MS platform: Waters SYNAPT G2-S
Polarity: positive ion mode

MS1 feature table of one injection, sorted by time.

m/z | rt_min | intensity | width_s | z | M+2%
453.369 | 14.02 | 4.1e2 | 46 | - | -
385.287 | 14.02 | 4.1e2 | 17 | - | -
869.708 | 14.02 | 3.8e2 | 11 | - | -
803.549 | 14.02 | 3.2e2 | 23 | - | -
850.501 | 14.05 | 4.8e2 | 43 | - | -
838.537 | 14.05 | 4.7e2 | 49 | - | -
841.634 | 14.05 | 4.6e2 | 23 | - | -
923.673 | 14.05 | 3.6e2 | 25 | - | -
314.292 | 14.11 | 4.8e2 | 42 | - | -
761.577 | 14.11 | 4.7e2 | 30 | - | -
645.308 | 14.11 | 4.7e2 | 15 | - | -
338.292 | 14.11 | 4.3e2 | 27 | - | -
717.487 | 14.11 | 4.2e2 | 27 | - | -
871.640 | 14.11 | 3.8e2 | 31 | - | -
937.725 | 14.14 | 4.5e2 | 44 | - | -
789.534 | 14.14 | 4.5e2 | 25 | - | -
856.488 | 14.14 | 4.2e2 | 19 | - | -
941.684 | 14.14 | 4.2e2 | 19 | - | -
670.523 | 14.14 | 4.1e2 | 25 | - | -
951.782 | 14.14 | 4.1e2 | 53 | - | -
942.496 | 14.14 | 3.8e2 | 21 | - | -
795.501 | 14.14 | 3.5e2 | 46 | - | -
881.660 | 14.14 | 3.5e2 | 31 | - | -
537.512 | 14.14 | 3.2e2 | 27 | - | -
846.606 | 14.14 | 3.2e2 | 17 | - | -
926.689 | 14.17 | 4.6e2 | 34 | - | -
457.282 | 14.17 | 4.6e2 | 27 | - | -
871.719 | 14.17 | 4.5e2 | 87 | - | -
698.585 | 14.17 | 3.9e2 | 19 | - | -
932.603 | 14.17 | 3.2e2 | 17 | - | -
934.783 | 14.21 | 4.4e2 | 42 | - | -
906.498 | 14.21 | 4.4e2 | 25 | - | -
951.507 | 14.21 | 4.2e2 | 32 | - | -
633.503 | 14.21 | 4.1e2 | 21 | - | -
884.688 | 14.21 | 3.8e2 | 17 | - | -
815.563 | 14.24 | 4.6e2 | 9 | - | -
293.229 | 14.24 | 4.4e2 | 51 | - | -
1151.671 | 14.24 | 4.1e2 | 36 | - | -
769.486 | 14.24 | 4.1e2 | 45 | - | -
783.598 | 14.24 | 4.0e2 | 29 | - | -
524.481 | 14.24 | 4.0e2 | 29 | - | -
910.694 | 14.24 | 3.9e2 | 40 | - | -
929.490 | 14.24 | 3.4e2 | 10 | - | -
577.472 | 14.24 | 2.5e2 | 15 | - | -
468.383 | 14.27 | 4.6e2 | 15 | - | -
955.740 | 14.27 | 4.5e2 | 11 | 1 | -
549.418 | 14.27 | 4.4e2 | 21 | - | -
856.657 | 14.27 | 4.4e2 | 19 | - | -
399.230 | 14.27 | 3.9e2 | 17 | - | -
885.588 | 14.27 | 3.7e2 | 15 | - | -
590.480 | 14.27 | 3.6e2 | 13 | - | -
848.576 | 14.27 | 3.5e2 | 30 | - | -
383.256 | 14.27 | 3.3e2 | 15 | - | -
813.595 | 14.27 | 3.0e2 | 19 | - | -
861.591 | 14.33 | 4.7e2 | 17 | - | -
663.454 | 14.33 | 4.5e2 | 19 | - | -
621.334 | 14.33 | 4.5e2 | 25 | - | -
597.336 | 14.33 | 3.8e2 | 21 | - | -
843.591 | 14.33 | 3.7e2 | 13 | - | -
799.575 | 14.33 | 3.4e2 | 19 | - | -
992.691 | 14.33 | 2.5e2 | 17 | - | -
889.555 | 14.36 | 4.3e2 | 11 | - | -
969.691 | 14.36 | 4.2e2 | 15 | - | -
400.393 | 14.36 | 3.7e2 | 8 | - | -
663.316 | 14.36 | 3.2e2 | 13 | - | -
738.537 | 14.40 | 4.2e2 | 27 | - | -
667.525 | 14.40 | 3.3e2 | 13 | - | -
